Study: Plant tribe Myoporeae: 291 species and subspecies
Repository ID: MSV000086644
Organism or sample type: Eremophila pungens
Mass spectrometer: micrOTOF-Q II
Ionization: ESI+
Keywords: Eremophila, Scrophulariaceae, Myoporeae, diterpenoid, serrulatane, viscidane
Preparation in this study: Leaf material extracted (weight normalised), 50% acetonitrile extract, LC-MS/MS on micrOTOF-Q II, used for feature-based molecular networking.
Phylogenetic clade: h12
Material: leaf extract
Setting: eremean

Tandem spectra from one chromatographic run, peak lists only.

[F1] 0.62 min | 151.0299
66.018; 268
67.016; 83
68.015; 29
68.981; 999
69.982; 165
70.981; 90
82.015; 189
83.015; 38
86.991; 155
87.995; 31
88.990; 53
96.989; 104
100.023; 57
110.009; 452
111.010; 97
112.006; 83
128.018; 237
130.026; 33

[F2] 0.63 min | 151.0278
66.019; 248
67.019; 38
68.017; 38
68.982; 999
69.982; 121
70.980; 130
82.013; 172
83.016; 24
84.011; 30
86.993; 219
87.993; 41
88.990; 40
96.989; 98
100.025; 44
105.000; 43
110.008; 470
111.012; 42
112.005; 71
128.018; 197
129.020; 39
130.016; 34
146.031; 27

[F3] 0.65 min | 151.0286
66.019; 241
67.020; 37
68.982; 999
69.982; 106
70.979; 109
82.013; 209
86.992; 213
87.993; 46
88.991; 28
96.988; 115
100.023; 23
105.003; 36
110.008; 462
111.008; 75
112.006; 58
128.019; 213
129.020; 35

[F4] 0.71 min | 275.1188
85.028; 52
95.061; 247
113.070; 999
114.072; 116

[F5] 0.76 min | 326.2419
70.065; 80
72.080; 621
84.082; 116
93.069; 55
100.076; 999
110.095; 170
112.112; 97
121.066; 122
136.109; 57
138.086; 58
138.130; 89
142.134; 62
149.115; 76
155.117; 320
156.105; 88
165.129; 57
165.155; 57
166.119; 213
169.132; 226
171.148; 320
172.150; 137
174.127; 95
192.136; 103
194.119; 290
195.113; 75
196.164; 76
208.129; 73
210.149; 536
211.156; 123
212.168; 99
219.151; 65
220.141; 104
238.140; 354
290.220; 57
308.229; 95
309.222; 234

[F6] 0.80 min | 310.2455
70.065; 118
72.081; 210
79.053; 69
81.069; 28
84.080; 100
91.053; 31
97.065; 65
98.096; 139
100.076; 999
101.078; 43
105.069; 79
107.086; 155
110.096; 404
111.100; 39
112.112; 40
119.087; 23
120.081; 68
124.110; 34
129.138; 33
136.112; 62
147.080; 55
154.085; 36
155.117; 118
169.133; 50
171.149; 272
172.150; 35
176.143; 328
177.146; 53
194.154; 337
195.157; 28
196.169; 397
204.138; 80
222.149; 107
224.165; 45
225.160; 26
292.241; 43

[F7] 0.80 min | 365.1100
69.034; 29
85.030; 61
97.027; 27
121.022; 25
127.039; 67
145.048; 46
147.065; 45
149.049; 29
163.052; 43
175.051; 38
184.057; 117
185.047; 312
186.053; 53
187.045; 30
191.050; 38
193.066; 115
194.073; 479
195.069; 102
203.052; 999
203.132; 28
204.054; 32
205.062; 71
223.064; 55
265.077; 120
266.069; 30
267.074; 48
267.111; 30
274.088; 56
275.092; 51
277.078; 29
279.062; 25
285.117; 24
290.200; 26
365.107; 397

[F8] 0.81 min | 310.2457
70.065; 122
72.044; 33
72.081; 216
79.054; 89
81.070; 27
84.081; 105
93.070; 31
97.066; 80
98.097; 113
100.076; 999
101.078; 51
105.070; 84
107.085; 134
110.097; 347
112.112; 44
120.081; 61
123.080; 46
124.112; 62
136.111; 63
147.080; 53
154.087; 38
155.118; 126
169.134; 80
171.149; 297
172.152; 39
176.143; 370
177.148; 64
194.154; 305
195.158; 41
196.170; 467
197.172; 26
204.138; 72
222.148; 115
224.164; 94
292.239; 59
293.233; 27

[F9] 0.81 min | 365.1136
69.034; 70
81.032; 50
85.031; 100
99.045; 36
127.037; 101
129.058; 83
145.050; 43
147.070; 64
148.049; 56
154.044; 39
163.050; 41
167.073; 41
171.152; 33
183.080; 47
184.058; 101
185.042; 383
186.074; 34
193.068; 62
194.072; 656
195.067; 125
203.053; 999
204.051; 127
205.070; 70
206.043; 32
259.927; 28
265.075; 169
266.099; 50
267.074; 80
273.084; 34
274.093; 55
275.099; 40
277.082; 39

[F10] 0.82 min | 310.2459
70.066; 123
72.081; 176
79.054; 78
81.070; 27
84.081; 122
91.054; 27
93.070; 28
95.086; 26
97.065; 65
98.097; 96
100.076; 999
101.079; 52
105.069; 65
107.086; 115
110.096; 303
112.113; 29
120.082; 61
123.080; 58
124.113; 78
136.111; 55
147.081; 27
154.089; 29
155.118; 110
169.134; 51
171.150; 286
172.150; 31
176.143; 316
177.146; 39
194.155; 244
195.158; 36
196.169; 455
204.137; 59
222.150; 92
224.165; 91
292.239; 46
310.249; 38

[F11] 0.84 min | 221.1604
72.080; 188
79.053; 63
84.044; 67
91.055; 350
91.087; 58
92.064; 61
93.068; 102
105.069; 243
107.084; 161
119.084; 852
121.101; 92
125.081; 47
131.087; 65
134.094; 49
138.109; 236
147.081; 999
148.106; 51
149.098; 124
176.104; 165
203.200; 51
204.135; 402
206.157; 70

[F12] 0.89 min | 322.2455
70.065; 198
72.078; 153
84.081; 999
86.095; 419
95.056; 78
98.105; 79
100.075; 429
105.065; 93
107.084; 111
110.097; 689
115.083; 91
124.114; 120
136.113; 126
141.139; 185
147.081; 135
153.100; 126
154.086; 79
154.123; 87
156.136; 80
163.050; 76
169.132; 175
171.152; 77
176.150; 92
177.062; 114
178.066; 89
183.143; 77
194.152; 90
195.155; 90
196.170; 108
198.178; 82
204.137; 95
208.176; 90
222.147; 387
224.172; 191
255.210; 76
322.250; 158
